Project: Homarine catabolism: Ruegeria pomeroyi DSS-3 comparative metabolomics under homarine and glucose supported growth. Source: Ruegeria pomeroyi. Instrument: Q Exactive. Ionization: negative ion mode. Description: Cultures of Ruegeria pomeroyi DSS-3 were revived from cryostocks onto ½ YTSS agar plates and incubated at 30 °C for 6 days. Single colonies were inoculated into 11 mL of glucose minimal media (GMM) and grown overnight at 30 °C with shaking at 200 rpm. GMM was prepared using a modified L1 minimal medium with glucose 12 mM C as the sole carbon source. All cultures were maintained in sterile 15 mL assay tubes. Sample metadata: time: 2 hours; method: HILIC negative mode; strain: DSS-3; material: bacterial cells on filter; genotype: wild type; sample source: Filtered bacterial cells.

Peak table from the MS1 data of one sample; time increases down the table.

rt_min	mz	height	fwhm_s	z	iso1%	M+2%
3.48	67.0289	1.1e5	6	-	-	-
3.48	97.0395	1.1e5	9	-	-	-
3.48	137.0346	1.1e5	36	-	-	-
3.48	149.0459	9.8e4	6	-	-	-
3.48	161.0824	9.6e4	7	-	-	-
3.48	98.0348	8.7e4	9	-	-	-
3.48	116.0242	8.6e4	10	-	-	-
3.48	160.0620	6.6e4	10	-	-	-
3.48	138.0299	6.5e4	12	-	-	-
3.48	152.0457	6.4e4	7	-	-	-
3.48	146.0350	5.8e4	14	-	-	-
3.48	185.0824	5.1e4	17	-	-	-
3.48	190.0729	5.1e4	15	-	-	-
3.48	104.0242	5.1e4	11	-	-	-
3.48	208.9341	4.4e4	46	-	-	-
3.50	169.0690	1.6e5	17	-	-	-
3.50	248.0798	5.4e4	10	-	-	-
3.50	116.0342	4.8e4	18	-	-	-
3.50	123.9513	3.8e4	25	-	-	-
3.52	112.0392	1.9e5	18	-	-	-
3.52	61.0180	6.3e4	7	-	-	-
3.52	133.0397	5.0e4	11	-	-	-
3.53	226.8939	4.5e4	27	-	-	-
3.55	114.0549	7.7e4	24	-	-	-
3.55	152.0344	5.5e4	35	-	-	-
3.55	332.0114	5.4e4	6	-	-	-
3.58	61.0035	6.1e4	15	-	-	-
3.58	94.0286	4.8e4	21	-	-	-
3.59	171.1019	3.6e4	11	-	-	-
3.61	86.0599	9.7e4	14	-	-	-
3.61	162.0777	6.8e4	3	-	-	-
3.61	133.0590	6.0e4	9	-	-	-
3.61	85.0395	4.7e4	19	-	-	-
3.63	67.0289	6.2e4	21	-	-	-
3.63	164.0820	3.8e4	8	-	-	-
3.63	158.0715	3.5e4	9	-	-	-
3.64	160.9717	6.6e4	18	-	-	-
3.64	61.0266	4.5e4	8	-	-	-
3.66	112.0392	2.1e5	18	-	-	-
3.66	61.0166	1.9e5	4	-	-	-
3.66	168.0494	8.4e4	4	-	-	-
3.66	78.9177	4.7e4	10	-	-	-
3.66	123.9062	3.9e4	17	-	-	-
3.67	235.1212	1.9e5	403	-	-	-
3.67	168.0659	1.5e5	14	-	-	-
3.67	61.0092	4.1e4	9	-	-	-
3.67	366.0351	3.6e4	5	-	-	-
3.69	80.9156	4.9e4	23	-	-	-
3.69	150.0551	4.6e4	9	-	-	-
3.71	124.0505	2.1e5	5	-	-	-
3.71	66.0085	1.6e5	3	-	-	-
3.71	148.0619	5.8e4	11	-	-	-
3.71	123.0189	4.1e4	14	-	-	-
3.72	157.0861	4.3e4	11	-	-	-
3.74	84.9500	1.8e5	17	-	-	-
3.74	115.0389	1.0e5	46	-	-	-
3.74	190.0728	4.3e4	7	-	-	-
3.75	87.0075	1.8e5	32	-	-	-
3.75	61.0168	1.6e5	6	-	-	-
3.75	274.0935	4.4e4	17	-	-	-
3.80	155.0011	5.8e4	23	-	-	-
3.80	248.0799	5.1e4	28	-	-	-
3.80	152.0457	4.7e4	12	-	-	-
3.82	213.0736	1.3e5	8	-	-	-
3.85	155.9460	6.7e4	93	-	-	-
3.86	215.0922	7.5e4	9	-	-	-
3.86	76.9868	7.0e4	9	-	-	-
3.88	163.0756	1.4e5	8	-	-	-
3.88	194.0756	8.2e4	28	-	-	-
3.90	140.0094	5.5e4	19	-	-	-
3.91	105.0446	3.6e5	5	-	-	-
3.91	148.0507	2.4e5	5	-	-	-
3.91	130.0400	2.4e5	5	-	-	-
3.91	131.0354	2.3e5	4	-	-	-
3.91	171.0668	2.3e5	5	-	-	-
3.91	157.0511	2.2e5	5	-	-	-
3.91	186.0779	1.9e5	5	-	-	-
3.91	107.0239	1.6e5	5	-	-	-
3.91	61.0171	1.5e5	5	-	-	-
3.91	162.0665	1.3e5	6	-	-	-
3.91	90.0085	1.1e5	12	-	-	-
3.91	173.0824	1.1e5	15	-	-	-
3.91	121.0397	1.1e5	6	-	-	-
3.91	69.0082	9.3e4	22	-	-	-
3.91	173.0459	7.7e4	18	-	-	-
3.91	116.0243	7.4e4	4	-	-	-
3.91	89.0133	6.2e4	25	-	-	-
3.91	119.0603	5.9e4	11	-	-	-
3.91	133.0397	5.6e4	12	-	-	-
3.91	123.0189	5.1e4	26	-	-	-
3.91	98.0348	5.1e4	15	-	-	-
3.91	150.0300	4.5e4	9	-	-	-
3.91	211.0971	3.7e4	5	-	-	-
3.91	116.0342	3.7e4	10	-	-	-
3.91	135.0302	3.5e4	14	-	-	-
3.93	134.9720	3.5e4	23	-	-	-
3.93	129.0183	3.5e4	9	-	-	-
3.94	156.0558	4.3e4	12	-	-	-
3.94	100.0029	4.0e4	15	-	-	-
3.96	292.8916	9.0e4	38	-	-	-
3.97	192.0521	7.2e4	17	-	-	-
3.97	206.0466	4.0e4	15	-	-	-
3.99	96.9836	1.2e5	98	-	-	-
4.01	122.0349	2.3e5	4	-	-	-
4.01	175.0618	2.0e5	7	-	-	-
4.01	61.0164	1.3e5	5	-	-	-
4.01	149.0460	1.3e5	6	-	-	-
4.01	144.0558	9.2e4	27	-	-	-
4.01	189.0775	9.2e4	12	-	-	-
4.01	174.0776	8.7e4	8	-	-	-
4.01	202.0729	8.4e4	10	-	-	-
4.01	190.0729	8.3e4	10	-	-	-
4.01	72.9919	8.2e4	18	-	-	-
4.01	160.0507	7.6e4	9	-	-	-
4.01	161.0824	6.9e4	23	-	-	-
4.01	123.0665	5.5e4	16	-	-	-
4.01	187.0618	5.4e4	16	-	-	-
4.01	258.9212	5.3e4	59	-	-	-
4.01	140.0456	5.3e4	9	-	-	-
4.01	138.0299	5.1e4	35	-	-	-
4.01	191.0933	4.6e4	12	-	-	-
4.01	134.0462	4.0e4	7	-	-	-
4.01	183.0668	3.9e4	10	-	-	-
4.02	61.1154	1.7e5	38	-	-	-
4.02	129.0547	4.5e4	34	-	-	-
4.02	113.0314	4.1e4	9	-	-	-
4.02	126.9039	4.0e4	9	-	-	-
4.04	88.0028	1.3e5	198	-	-	-
4.04	286.9120	4.0e4	12	-	-	-
4.04	61.0046	3.9e4	19	-	-	-
4.05	93.0082	1.4e5	14	-	-	-
4.05	61.0263	6.5e4	48	-	-	-
4.05	110.0429	4.7e4	19	-	-	-
4.05	474.2862	4.5e4	50	-	-	-
4.07	232.9243	2.4e5	81	-	-	-
4.07	226.8865	5.1e4	59	-	-	-
4.07	82.9597	4.8e4	9	-	-	-
4.07	337.3309	3.7e4	29	-	-	-
4.09	194.9393	1.3e5	131	-	-	-
4.09	156.9433	4.5e4	57	-	-	-
4.09	114.9334	4.1e4	23	-	-	-
4.10	86.0235	2.4e5	112	-	-	-
4.10	108.0191	1.3e5	10	-	-	-
4.10	114.0185	1.2e5	10	-	-	-
4.10	76.9868	6.1e4	9	-	-	-
4.13	129.0183	4.2e4	27	-	-	-
4.15	78.9177	4.4e4	28	-	-	-
4.15	140.9850	3.5e4	16	-	-	-
4.15	265.1573	3.5e4	6	-	-	-
4.16	248.0797	6.5e4	4	-	-	-
4.16	168.9986	3.9e4	9	-	-	-
4.16	241.2169	3.7e4	16	-	-	-
4.18	143.1068	1.1e5	25	-	-	-
4.21	146.0714	1.2e5	6	-	-	-
4.21	162.0777	9.7e4	6	-	-	-
4.21	238.1277	5.3e4	26	-	-	-
4.21	200.0937	4.6e4	21	-	-	-
4.21	84.0272	4.4e4	13	-	-	-
4.21	110.0236	4.1e4	8	-	-	-
4.21	82.9598	3.4e4	6	-	-	-
4.21	135.9701	3.4e4	8	-	-	-
4.23	120.0556	3.4e5	8	-	-	-
4.23	133.0510	2.7e5	6	-	-	-
4.23	134.0350	2.2e5	8	-	-	-
4.23	122.0349	2.1e5	7	-	-	-
4.23	118.0399	2.1e5	8	-	-	-
4.23	131.0353	2.0e5	7	-	-	-
4.23	135.0666	1.9e5	6	-	-	-
4.23	159.0667	1.7e5	5	-	-	-
4.23	171.0668	1.6e5	8	-	-	-
4.23	149.0459	1.1e5	6	-	-	-
4.23	161.0456	8.8e4	6	-	-	-
4.23	198.0780	8.7e4	5	-	-	-
4.23	202.0729	8.1e4	5	-	-	-
4.23	133.0397	8.0e4	5	-	-	-
4.23	172.0621	7.8e4	7	-	-	-
4.23	190.0728	6.6e4	9	-	-	-
4.23	184.0621	6.0e4	7	-	-	-
4.23	185.0822	4.9e4	8	-	-	-
4.23	225.0891	4.7e4	6	-	-	-
4.24	163.0617	2.8e5	6	-	-	-
4.24	136.0506	2.5e5	8	-	-	-
4.24	147.0667	2.3e5	6	-	-	-
4.24	66.0085	2.1e5	8	-	-	-
4.24	150.0664	2.0e5	16	-	-	-
4.24	175.0618	1.9e5	6	-	-	-
4.24	95.0239	1.7e5	6	-	-	-
4.24	138.0663	1.4e5	8	-	-	-
4.24	177.0774	1.4e5	6	-	-	-
4.24	187.0618	1.0e5	6	-	-	-
4.24	164.0456	8.8e4	13	-	-	-
4.24	152.0457	8.3e4	9	-	-	-
4.24	146.0349	7.5e4	6	-	-	-
4.24	148.0619	7.4e4	8	-	-	-
4.24	216.0885	7.2e4	7	-	-	-
4.24	160.0619	7.2e4	11	-	-	-
4.24	108.9951	7.1e4	121	-	-	-
4.24	113.0345	7.1e4	31	-	-	-
4.24	119.0239	6.2e4	8	-	-	-
4.24	104.0242	6.0e4	10	-	-	-
4.24	116.0342	5.8e4	15	-	-	-
4.24	94.0286	5.5e4	8	-	-	-
4.24	84.0191	5.2e4	12	-	-	-
4.24	139.0503	5.1e4	11	-	-	-
4.24	127.0502	4.7e4	34	-	-	-
4.24	126.0298	4.6e4	40	-	-	-
4.24	140.0455	4.5e4	8	-	-	-
4.26	174.9540	1.1e5	80	-	-	-
4.27	213.0735	1.5e5	20	-	-	-
4.27	292.1920	8.6e4	51	-	-	-
4.27	164.0344	4.3e4	16	-	-	-
4.27	233.9239	4.1e4	14	-	-	-
4.29	206.1626	5.0e4	27	-	-	-
4.29	71.0126	4.0e4	36	-	-	-
4.30	185.0030	4.3e4	5	-	-	-
4.32	310.9022	1.5e5	43	-	-	-
4.32	208.9341	5.6e4	31	-	-	-
4.32	156.9433	5.2e4	9	-	-	-
4.32	272.8834	4.3e4	15	-	-	-
4.34	336.8986	5.2e4	62	-	-	-
4.35	173.9567	1.8e5	11	-	-	-
4.35	126.0298	3.5e4	13	-	-	-
4.37	214.0806	1.6e5	84	-	-	-
4.37	61.0360	1.1e5	10	-	-	-
4.37	134.9721	4.0e4	10	-	-	-
4.43	105.0446	2.0e5	10	-	-	-
4.43	165.0187	6.3e4	9	-	-	-
4.43	165.0774	3.4e4	9	-	-	-
4.46	78.9657	1.1e5	133	-	-	-
4.46	339.1999	4.1e4	8	-	-	-
4.46	228.0697	3.7e4	5	-	-	-
4.46	88.9868	3.7e4	18	-	-	-
4.49	127.0503	4.4e4	9	-	-	-
4.51	121.0032	3.7e4	12	-	-	-
4.53	61.0169	1.4e5	12	-	-	-
4.53	236.9515	4.4e4	8	-	-	-
4.54	126.9039	1.2e5	9	-	-	-
4.56	261.0963	2.2e5	34	-	-	-
4.56	67.0289	6.8e4	33	-	-	-
4.56	104.0241	4.4e4	7	-	-	-
4.57	61.0007	2.4e5	25	-	-	-
4.57	61.0094	3.5e4	8	-	-	-
4.59	313.9311	2.3e5	38	-	-	-
4.59	135.0554	3.6e4	8	-	-	-
4.60	189.0775	6.5e4	25	-	-	-
4.60	162.0777	5.9e4	10	-	-	-
4.60	116.0243	5.8e4	12	-	-	-
4.60	84.0192	3.4e4	7	-	-	-
4.62	135.0966	7.3e4	37	-	-	-
4.64	159.0668	1.5e5	8	-	-	-
4.64	123.0189	5.6e4	15	-	-	-
4.64	69.0082	5.3e4	8	-	-	-
4.64	187.0618	5.1e4	15	-	-	-
4.64	173.0460	3.7e4	20	-	-	-
4.65	198.0780	7.6e4	11	-	-	-
4.65	117.9277	4.1e4	7	-	-	-
4.67	235.9533	3.5e5	35	-	-	-
4.67	314.9297	5.8e4	38	-	-	-
4.67	113.0345	4.0e4	24	-	-	-
4.68	236.9515	5.7e4	22	-	-	-
4.68	273.0765	4.9e4	24	-	-	-
4.68	146.0238	4.2e4	8	-	-	-
4.68	119.0603	4.2e4	9	-	-	-
4.70	147.9621	9.1e4	26	-	-	-
4.70	89.0133	5.4e4	7	-	-	-
4.70	190.0729	4.5e4	18	-	-	-
4.71	146.9650	3.6e5	29	-	-	-
4.71	205.1593	2.7e5	386	-	-	-
4.71	172.0621	7.3e4	21	-	-	-
4.71	188.0925	4.9e4	19	-	-	-
4.73	202.0729	6.0e4	23	-	-	-
4.75	63.9913	1.5e5	28	-	-	-
4.75	355.1878	5.2e4	13	-	-	-
4.78	180.0935	1.8e5	41	-	-	-
4.78	123.9568	4.0e4	13	-	-	-
4.78	258.9213	3.6e4	8	-	-	-
4.79	61.0360	1.1e5	23	-	-	-
4.79	237.9502	5.3e4	15	-	-	-
4.81	130.0400	1.8e5	10	-	-	-
4.81	171.0668	1.3e5	24	-	-	-
4.81	126.9040	1.3e5	18	-	-	-
4.81	226.8785	4.1e4	12	-	-	-
4.82	178.0805	8.6e4	26	-	-	-
4.84	125.0346	5.0e4	6	-	-	-
4.84	226.8814	4.2e4	7	-	-	-
4.85	122.0349	1.2e5	7	-	-	-
4.85	391.9085	5.0e4	28	-	-	-
4.87	248.0800	6.1e4	7	-	-	-
4.89	157.0114	4.0e4	7	-	-	-
4.90	266.0897	8.9e4	20	-	-	-
4.90	63.9994	7.0e4	416	-	-	-
4.90	474.2860	3.4e4	45	-	-	-
4.93	329.0853	1.2e5	21	-	-	-
4.93	206.1626	4.8e4	26	-	-	-
4.93	61.0092	3.7e4	10	-	-	-
4.95	135.0434	3.4e4	14	-	-	-
4.99	190.0365	5.1e4	34	-	-	-
5.01	103.0389	2.6e5	66	-	-	-
5.01	216.0887	4.8e4	9	-	-	-
5.01	200.0937	4.5e4	24	-	-	-
5.04	61.0167	1.3e5	11	-	-	-
5.06	61.0267	4.3e4	20	-	-	-
5.07	121.0509	2.0e5	8	-	-	-
5.07	67.0289	8.5e4	41	-	-	-
5.07	127.0503	5.4e4	45	-	-	-
5.07	112.0141	4.9e4	46	-	-	-
5.07	135.0555	4.3e4	15	-	-	-
5.07	116.0342	4.3e4	19	-	-	-
5.07	119.0240	4.0e4	16	-	-	-
5.07	272.8834	3.5e4	7	-	-	-
5.09	164.0647	9.7e4	38	-	-	-
5.12	241.2172	4.0e4	10	-	-	-
5.13	116.0243	5.1e4	35	-	-	-
5.15	145.0510	2.9e5	22	-	-	-
5.15	105.0446	2.1e5	47	-	-	-
5.15	131.0353	1.4e5	28	-	-	-
5.15	162.0777	7.2e4	26	-	-	-
5.15	72.0079	6.1e4	32	-	-	-
5.17	107.0432	2.1e5	20	-	-	-
5.17	163.0617	2.1e5	13	-	-	-
5.17	90.0086	9.8e4	24	-	-	-
5.17	61.0036	5.1e4	10	-	-	-
5.17	118.0035	4.0e4	18	-	-	-
5.17	72.9919	3.6e4	9	-	-	-
5.18	121.0509	2.3e5	20	-	-	-
5.18	133.0509	1.7e5	23	-	-	-
5.18	147.0667	1.4e5	19	-	-	-
5.18	214.0805	1.3e5	20	-	-	-
5.18	93.0082	9.8e4	21	-	-	-
5.18	202.0728	5.1e4	15	-	-	-
5.18	185.0823	4.3e4	9	-	-	-
5.18	140.0456	4.0e4	15	-	-	-
5.18	164.0821	3.9e4	11	-	-	-
5.20	119.0603	4.8e4	36	-	-	-
5.20	152.0457	4.4e4	24	-	-	-
5.20	164.0344	3.7e4	9	-	-	-
5.21	129.0547	4.0e4	12	-	-	-
5.21	88.9868	3.5e4	4	-	-	-
5.23	82.0286	3.3e5	28	-	-	-
5.23	165.0773	6.5e4	13	-	-	-
5.23	184.0621	5.9e4	9	-	-	-
5.23	138.0299	5.3e4	11	-	-	-
5.23	225.0891	4.7e4	9	-	-	-
5.23	213.0884	4.2e4	7	-	-	-
5.23	195.9054	4.2e4	37	-	-	-
5.23	150.0300	4.0e4	14	-	-	-
5.23	339.2002	3.8e4	31	-	-	-
5.24	194.9053	2.4e5	155	-	-	-
5.24	65.9973	2.2e5	31	-	-	-
5.24	61.0167	1.3e5	12	-	-	-
5.24	80.9156	5.3e4	101	-	-	-
5.24	61.0270	4.6e4	23	-	-	-
5.24	61.0094	4.1e4	9	-	-	-
5.24	134.9721	3.9e4	32	-	-	-
5.24	123.0665	3.8e4	15	-	-	-
5.24	71.0126	3.7e4	8	-	-	-
5.24	171.1018	3.7e4	27	-	-	-
5.24	122.9665	3.7e4	23	-	-	-
5.26	66.0085	2.4e5	4	-	-	-
5.26	108.0192	1.4e5	11	-	-	-
5.26	69.0082	1.2e5	5	-	-	-
5.26	177.0774	1.0e5	11	-	-	-
5.26	149.0459	9.2e4	25	-	-	-
5.26	76.9868	9.1e4	3	-	-	-
5.26	173.0824	9.1e4	18	-	-	-
5.26	113.0345	6.6e4	19	-	-	-
5.26	135.0302	6.4e4	9	-	-	-
5.26	190.0728	5.9e4	17	-	-	-
5.26	98.0348	5.3e4	16	-	-	-
5.26	160.0619	4.8e4	11	-	-	-
5.26	174.0777	4.1e4	14	-	-	-
5.26	108.0385	3.8e4	11	-	-	-
5.28	117.9276	5.1e4	82	-	-	-
5.29	292.8916	1.0e5	36	-	-	-
5.29	76.0109	5.4e4	69	-	-	-
5.29	126.0298	4.2e4	10	-	-	-
5.33	310.9021	1.5e5	38	-	-	-
5.33	226.8753	4.5e4	48	-	-	-
5.34	95.9827	5.0e4	7	-	-	-
5.36	89.0232	2.0e5	92	-	-	-
5.37	115.0025	4.1e4	32	-	-	-
5.37	135.9700	3.5e4	23	-	-	-
5.39	164.0457	4.8e4	25	-	-	-
5.39	133.0397	4.4e4	6	-	-	-
5.39	160.0507	3.8e4	10	-	-	-
5.40	214.0808	1.2e5	11	-	-	-
5.40	233.9239	5.3e4	38	-	-	-
5.40	107.0370	4.6e4	30	-	-	-
5.42	173.0459	5.1e4	24	-	-	-
5.42	206.0465	3.4e4	17	-	-	-
5.44	61.0161	8.6e4	8	-	-	-
5.44	138.0299	4.2e4	12	-	-	-
5.45	473.2826	1.2e5	112	-	-	-
5.50	96.9836	1.4e5	119	-	-	-
5.50	248.0799	5.3e4	23	-	-	-
5.50	272.8834	4.7e4	52	-	-	-
5.50	133.0590	3.5e4	14	-	-	-
5.52	95.9830	5.9e4	21	-	-	-
5.52	116.0342	4.8e4	51	-	-	-
5.53	89.0133	5.2e4	31	-	-	-
